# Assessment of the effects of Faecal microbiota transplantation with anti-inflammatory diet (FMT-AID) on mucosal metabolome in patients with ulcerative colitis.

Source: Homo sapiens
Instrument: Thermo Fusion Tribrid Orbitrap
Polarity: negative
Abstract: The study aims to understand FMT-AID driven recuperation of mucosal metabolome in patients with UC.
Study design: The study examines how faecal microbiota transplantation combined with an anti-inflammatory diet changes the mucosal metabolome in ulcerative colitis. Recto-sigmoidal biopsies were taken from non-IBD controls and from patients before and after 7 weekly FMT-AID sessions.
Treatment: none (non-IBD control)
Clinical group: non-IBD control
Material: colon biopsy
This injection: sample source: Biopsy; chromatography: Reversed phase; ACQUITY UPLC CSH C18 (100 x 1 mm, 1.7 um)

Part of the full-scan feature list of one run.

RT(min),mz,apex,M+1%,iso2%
10.37,102.9334,2.4e4,-,-
10.37,498.2902,1.7e4,-,-
10.40,471.3369,2.1e5,-,-
10.40,132.8677,1.4e5,-,-
10.40,331.2050,1.4e5,-,-
10.40,431.2033,1.2e5,-,-
10.40,805.2214,1.1e5,40,-
10.40,134.8647,8.0e4,-,-
10.40,719.2750,6.5e4,-,-
10.40,591.4642,4.3e4,-,-
10.40,536.3006,3.9e4,-,-
10.40,245.9247,3.7e4,-,-
10.40,134.8659,3.5e4,-,-
10.40,136.8630,3.3e4,-,-
10.40,173.9261,3.3e4,-,-
10.40,242.9438,3.2e4,-,-
10.40,129.9364,2.9e4,-,-
10.40,407.2032,2.2e4,-,-
10.40,247.9226,2.2e4,-,-
10.40,381.2656,1.9e4,-,-
10.43,371.2445,2.8e5,20,-
10.43,582.3789,6.5e4,36,-
10.43,788.5467,4.8e4,46,-
10.43,885.5522,4.7e4,47,-
10.43,597.3060,4.0e4,-,-
10.43,393.1725,3.8e4,-,-
10.43,495.2800,3.7e4,-,-
10.43,414.3232,3.5e4,-,-
10.43,451.2836,3.2e4,-,-
10.43,833.5209,3.0e4,42,-
10.43,359.1482,2.4e4,-,-
10.43,483.2738,2.3e4,-,-
10.43,405.2053,2.2e4,-,-
10.43,857.5208,1.9e4,-,-
10.46,455.2483,8.8e4,-,-
10.46,340.2040,7.9e4,-,-
10.46,471.2429,6.7e4,-,-
10.46,667.4740,3.9e4,47,-
10.46,619.2902,3.6e4,33,-
10.46,289.1849,2.3e4,-,-
10.46,207.1028,2.1e4,-,-
10.46,600.3251,1.9e4,-,-
10.46,185.9112,1.9e4,-,-
10.46,239.0775,1.7e4,-,-
10.46,449.1509,1.7e4,-,-
10.49,655.3615,2.8e5,-,-
10.49,387.2160,1.7e5,21,-
10.49,465.2243,1.2e5,24,-
10.49,365.2259,7.0e4,-,-
10.49,659.5060,6.5e4,-,-
10.49,477.1802,5.8e4,-,-
10.49,355.2052,5.4e4,-,-
10.49,452.2794,4.2e4,-,-
10.49,448.1486,3.2e4,-,-
10.49,318.2160,3.1e4,-,-
10.49,657.3673,2.9e4,-,-
10.49,447.1362,2.5e4,-,-
10.49,479.1755,2.4e4,-,-
10.49,459.2074,2.4e4,-,-
10.49,533.2120,2.2e4,-,-
10.49,516.1829,2.1e4,-,-
10.49,414.2271,2.1e4,-,-
10.49,367.2230,2.1e4,-,-
10.49,504.2688,2.1e4,-,-
10.49,455.1955,1.8e4,-,-
10.49,474.1727,1.8e4,-,-
10.49,369.3016,1.7e4,-,-
10.52,243.1968,1.6e5,-,-
10.52,580.2879,7.2e4,-,-
10.52,449.2683,5.5e4,-,-
10.52,522.2848,5.0e4,28,-
10.52,524.3002,4.4e4,-,-
10.52,198.9317,4.3e4,-,-
10.52,540.3322,3.1e4,-,-
10.52,481.3544,2.8e4,-,-
10.52,284.8780,2.5e4,-,-
10.52,226.9661,2.3e4,-,-
10.52,448.2481,2.1e4,-,-
10.52,443.2287,2.1e4,-,-
10.52,423.2529,1.8e4,-,-
10.52,835.5368,1.8e4,-,-
10.55,323.1721,2.3e5,-,-
10.55,377.2736,2.0e5,20,-
10.55,283.2283,9.6e4,-,-
10.55,586.3163,7.6e4,-,-
10.55,653.3457,7.1e4,-,-
10.55,518.2516,6.3e4,-,-
10.55,599.3218,6.3e4,-,-
10.55,514.3311,5.7e4,-,-
10.55,215.9219,5.7e4,-,-
10.55,299.2232,5.0e4,-,-
10.55,467.2788,4.8e4,-,-
10.55,433.3542,4.4e4,-,-
10.55,146.9233,4.4e4,-,-
10.55,747.5201,2.5e4,-,-
10.58,355.3224,1.9e5,23,-
10.58,285.2440,1.2e5,17,-
10.58,315.1970,1.1e5,-,-
10.58,383.3176,1.1e5,26,-
10.58,479.2660,8.8e4,30,16
10.58,455.2658,7.0e4,-,-
10.58,483.3198,6.9e4,-,-
10.58,365.2317,6.4e4,-,-
10.58,542.2512,2.9e4,-,-
10.58,267.1719,2.3e4,-,-
10.58,333.2206,2.0e4,-,-
10.58,349.2391,1.8e4,-,-
10.58,103.0400,1.8e4,-,-
10.60,345.2442,2.8e5,23,-
10.60,305.1766,1.9e5,17,-
10.60,372.3129,1.2e5,-,-
10.60,301.1666,1.1e5,-,-
10.60,337.1435,9.4e4,-,-
10.60,416.3394,8.8e4,-,-
10.60,532.3791,3.3e4,-,-
10.60,564.3457,1.9e4,-,-
10.63,600.2909,1.2e5,26,-
10.63,522.2745,9.5e4,22,-
10.63,606.3037,5.6e4,-,-
10.63,528.2884,4.2e4,-,-
10.63,549.2930,3.6e4,-,-
10.63,618.2495,2.4e4,-,-
10.66,465.2984,7.7e4,-,-
10.66,550.1901,2.5e4,-,-
10.66,583.3820,1.7e4,-,-
10.69,464.3316,1.6e5,29,-
10.69,683.3390,1.2e5,49,-
10.69,614.3828,9.2e4,-,-
10.69,464.3413,9.2e4,-,-
10.69,116.0787,5.2e4,-,-
10.69,587.3636,4.7e4,-,-
10.69,562.2470,2.7e4,-,-
10.69,116.3292,1.9e4,-,-
10.72,136.8917,2.8e5,-,-
10.72,239.0600,1.5e5,-,-
10.72,445.3310,7.4e4,-,-
10.72,333.1847,6.8e4,-,-
10.72,592.2683,4.7e4,-,-
10.72,424.1487,4.2e4,-,-
10.72,305.2389,4.2e4,-,-
10.72,305.2597,4.1e4,-,-
10.72,403.1803,3.9e4,-,-
10.72,428.3392,3.7e4,-,-
10.72,116.0801,3.1e4,-,-
10.72,137.8918,2.6e4,-,-
10.72,675.3375,2.2e4,-,-
10.72,335.1818,1.8e4,-,-
10.75,447.3341,2.8e5,27,-
10.75,594.3973,2.2e5,41,-
10.75,301.2391,1.6e5,20,-
10.75,418.3104,1.5e5,23,27
10.75,135.8947,1.2e5,-,-
10.75,600.2053,1.1e5,-,-
10.75,437.3048,1.1e5,-,-
10.75,353.1647,1.1e5,-,-
10.75,373.2369,1.0e5,21,-
10.75,442.1678,9.4e4,21,-
10.75,317.2128,7.9e4,-,-
10.75,644.4128,7.0e4,-,-
10.75,329.0245,5.8e4,-,-
10.75,277.1450,5.0e4,-,-
10.75,341.2260,4.8e4,-,-
10.75,503.2658,3.8e4,-,-
10.75,439.3026,3.3e4,-,-
10.75,589.3905,3.1e4,-,-
10.75,370.1828,3.0e4,-,-
10.75,194.0460,2.9e4,-,-
10.75,314.9890,2.3e4,-,-
10.75,335.2965,2.1e4,-,-
10.75,497.2589,2.0e4,-,-
10.75,317.2340,1.8e4,-,-
10.78,494.3264,2.5e5,28,-
10.78,429.1749,2.3e5,19,-
10.78,374.1330,2.2e5,-,-
10.78,436.3442,1.7e5,26,-
10.78,408.2530,1.5e5,-,-
10.78,313.2390,1.2e5,-,-
10.78,365.2261,1.2e5,-,-
10.78,403.1648,8.8e4,21,37
10.78,243.1969,7.9e4,-,-
10.78,400.1568,7.8e4,23,-
10.78,391.2088,7.6e4,-,-
10.78,376.1301,6.6e4,-,-
10.78,285.2593,6.2e4,-,-
10.78,441.2241,4.0e4,-,-
10.78,560.3345,3.6e4,-,-
10.78,384.1622,2.8e4,-,-
10.78,363.2547,2.7e4,-,-
10.78,610.3923,2.6e4,-,-
10.78,287.2236,2.1e4,-,-
10.78,593.4074,1.8e4,-,-
10.78,443.2280,1.8e4,-,-
10.78,772.3391,1.7e4,-,-
10.78,453.1815,1.7e4,-,-
10.81,438.2636,2.8e5,-,-
10.81,299.2236,2.7e5,15,-
10.81,323.2599,2.4e5,-,-
10.81,774.4205,1.9e5,46,-
10.81,397.2370,1.9e5,25,-
10.81,323.2210,1.4e5,16,-
10.81,489.2618,1.1e5,-,-
10.81,612.3323,7.6e4,-,-
10.81,532.3418,6.0e4,-,-
10.81,524.3736,3.0e4,-,-
10.84,554.3034,2.8e5,28,26
10.84,519.2532,1.8e5,-,-
10.84,367.2474,1.6e5,17,-
10.84,333.2209,1.6e5,20,32
10.84,347.2599,1.4e5,-,-
10.84,504.3107,1.2e5,-,-
10.84,650.2785,1.0e5,29,-
10.84,581.3223,7.4e4,-,-
10.84,335.2366,5.9e4,-,-
10.84,562.3895,5.2e4,-,-
10.84,333.2806,5.2e4,-,-
10.84,636.2634,5.1e4,-,-
10.84,700.3076,4.0e4,-,-
10.84,351.1871,3.9e4,-,-
10.84,522.3579,2.9e4,-,-
10.84,353.1845,2.3e4,-,-
10.87,458.2691,2.1e5,25,-
10.87,709.4094,6.6e4,-,-
10.87,403.3075,3.9e4,-,-
10.87,393.2788,2.5e4,-,-
10.87,284.2238,2.2e4,-,-
10.90,576.2050,1.4e5,27,-
10.90,511.2925,1.1e5,-,-
10.90,115.9230,8.4e4,-,-
10.90,594.2833,5.9e4,-,-
10.90,476.2955,4.9e4,-,-
10.90,612.2537,4.1e4,-,-
10.90,767.5489,3.6e4,-,-
10.90,534.2385,2.9e4,-,-
10.90,727.4197,2.7e4,-,-
10.90,476.3132,2.5e4,-,-
10.90,382.1825,2.1e4,-,-
10.93,329.2702,2.0e5,18,-
10.93,295.2285,1.8e5,17,-
10.93,590.3481,1.5e5,31,-
10.93,650.4600,1.2e5,54,-
10.93,470.1989,8.0e4,25,-
10.93,115.9177,7.0e4,-,-
10.93,567.5371,5.9e4,-,-
10.93,399.1854,4.5e4,-,-
10.93,168.0303,3.4e4,-,-
10.93,666.4546,3.3e4,-,-
10.93,566.2569,3.3e4,-,-
10.93,339.2546,3.0e4,-,-
10.93,398.2141,3.0e4,-,-
10.93,456.2196,2.3e4,-,-
10.93,392.2933,2.3e4,-,-
10.93,537.4174,2.2e4,-,-
10.96,114.9343,2.7e5,-,-
10.96,402.1644,2.6e5,-,-
10.96,128.9498,2.5e5,-,-
10.96,98.9392,2.2e5,-,-
10.96,534.3191,1.7e5,23,-
10.96,133.9235,1.6e5,-,-
10.96,102.9320,1.3e5,-,-
10.96,419.2401,1.1e5,-,-
10.96,365.2705,9.5e4,-,-
10.96,381.1960,9.4e4,-,-
10.96,117.9248,9.3e4,-,-
10.96,431.1959,8.7e4,-,-
10.96,404.1614,7.7e4,-,-
10.96,110.9758,7.4e4,-,-
10.96,135.8947,7.3e4,-,-
10.96,428.1883,7.2e4,-,-
10.96,102.9568,6.8e4,-,-
10.96,117.9361,6.8e4,-,-
10.96,512.3393,6.5e4,-,-
10.96,745.5524,5.6e4,39,-
10.96,293.1800,5.5e4,-,-
10.96,319.1921,4.1e4,-,-
10.96,463.3441,3.5e4,-,-
10.96,134.9218,3.1e4,-,-
10.96,413.2231,3.0e4,-,-
10.96,361.0312,2.9e4,-,-
10.96,461.3288,2.5e4,-,-
10.96,669.4628,2.4e4,-,-
10.96,593.4805,2.3e4,-,-
10.96,719.4741,2.3e4,-,-
10.96,393.1730,2.2e4,-,-
10.96,389.2707,2.0e4,-,-
10.96,162.0197,2.0e4,-,-
10.96,447.3488,1.8e4,-,-
10.96,260.9168,1.7e4,-,-
10.96,481.3543,1.7e4,-,-
10.99,351.2526,2.1e5,20,-
10.99,617.4187,1.8e5,40,-
10.99,614.3479,1.2e5,30,-
10.99,115.9235,8.5e4,-,-
10.99,587.3751,7.4e4,-,-
10.99,373.2369,7.1e4,-,-
10.99,129.9758,6.8e4,-,-
10.99,115.9185,6.0e4,-,-
10.99,130.9473,4.4e4,-,-
10.99,412.1934,3.0e4,-,-
10.99,433.1916,2.9e4,-,-
10.99,465.3594,2.5e4,-,-
11.02,485.2817,1.9e5,-,-
11.02,512.3008,1.1e5,-,-
11.02,325.2391,8.0e4,22,-
11.02,676.3073,6.6e4,-,-
11.02,540.3524,6.2e4,-,-
11.02,398.3285,5.5e4,-,-
11.02,540.3033,4.2e4,-,-
11.02,520.3428,3.2e4,-,-
11.02,325.2757,2.1e4,-,-
11.05,626.2784,1.9e5,-,-
11.05,557.3223,1.3e5,-,-
11.05,412.3444,5.6e4,-,-
11.05,135.0827,4.2e4,-,-
11.05,415.1456,3.3e4,-,-
11.05,277.1235,3.3e4,-,-
11.05,135.0844,2.4e4,-,-
11.08,452.2649,1.2e5,-,-
11.08,452.3143,2.9e4,-,-
11.08,117.0191,2.4e4,-,-
11.11,552.2048,2.4e5,27,-
11.11,281.2405,8.7e4,-,-
11.11,166.9987,6.5e4,-,-
11.11,113.0696,5.6e4,-,-
11.11,453.3001,4.5e4,-,-
11.11,113.0709,3.6e4,-,-
11.11,313.2754,3.0e4,-,-
11.11,508.3421,3.0e4,-,-
11.11,166.0146,2.3e4,-,-
11.11,478.3122,2.2e4,-,-
11.11,311.2599,1.8e4,-,-
11.11,165.0194,1.7e4,-,-
11.14,563.5057,2.7e5,36,-
11.14,271.2285,2.7e5,16,-
11.14,114.9342,2.3e5,-,-
11.14,494.3628,2.1e5,23,-
11.14,400.1487,1.7e5,-,-
11.14,646.4287,1.6e5,45,-
11.14,368.2815,1.2e5,-,-
11.14,468.1830,1.2e5,29,-
11.14,379.1804,1.1e5,17,-
11.14,391.2896,1.0e5,-,-
11.14,513.3240,8.7e4,-,-
11.14,588.2545,8.4e4,-,-
11.14,257.2127,8.2e4,-,-
11.14,355.2652,5.8e4,-,-
11.14,152.0353,5.8e4,-,-
11.14,776.5835,5.7e4,-,-
11.14,402.1456,4.9e4,-,-
11.14,130.9465,4.8e4,-,-
11.14,467.2793,4.6e4,-,-
11.14,519.2526,4.5e4,-,-
11.14,493.2947,4.5e4,-,-
11.14,317.2259,4.0e4,-,-
11.14,510.2372,3.6e4,-,-
11.14,410.1776,3.4e4,-,-
11.14,454.2035,3.4e4,-,-
11.14,70.3120,3.3e4,-,-
11.14,396.1985,3.2e4,-,-
11.14,467.3743,3.1e4,-,-
11.14,491.3603,3.0e4,-,-
11.14,299.0316,2.5e4,-,-
11.14,183.0300,2.5e4,-,-
11.14,70.3127,2.4e4,-,-
11.14,689.4640,2.4e4,-,-
11.14,704.4351,2.3e4,-,-
11.14,435.2889,2.3e4,-,-
11.14,339.1738,2.3e4,-,-
11.14,261.0325,2.2e4,-,-
11.14,285.2438,2.1e4,-,-
11.14,210.0410,2.1e4,-,-
11.14,733.4901,2.1e4,-,-
11.14,269.1317,2.0e4,-,-
11.14,397.1697,2.0e4,-,-
11.14,123.0087,1.9e4,-,-
11.14,433.2734,1.8e4,-,-
11.17,98.9392,2.1e5,-,-
11.17,492.3470,2.0e5,27,-
11.17,758.4252,1.9e5,-,-
11.17,417.2244,1.9e5,-,-
11.17,393.2787,1.7e5,-,-
11.17,295.2283,1.6e5,-,-
11.17,403.3075,1.5e5,-,-
11.17,102.9320,1.2e5,-,-
11.17,500.2797,1.2e5,-,-
11.17,528.2731,9.2e4,-,-
11.17,293.1762,8.3e4,21,-
11.17,110.9758,7.7e4,-,-
11.17,719.5366,7.5e4,50,-
11.17,429.1808,7.1e4,-,-
11.17,319.2284,7.0e4,-,-
11.17,116.9302,6.7e4,-,-
11.17,248.9609,6.3e4,-,-
11.17,129.9758,5.5e4,-,-
11.17,180.9731,5.4e4,-,-
11.17,173.4680,4.7e4,-,-
11.17,426.1726,4.4e4,-,-
11.17,411.2080,4.3e4,-,-
11.17,379.1580,4.1e4,-,-
11.17,130.9470,3.8e4,-,-
11.17,431.1754,3.1e4,-,-
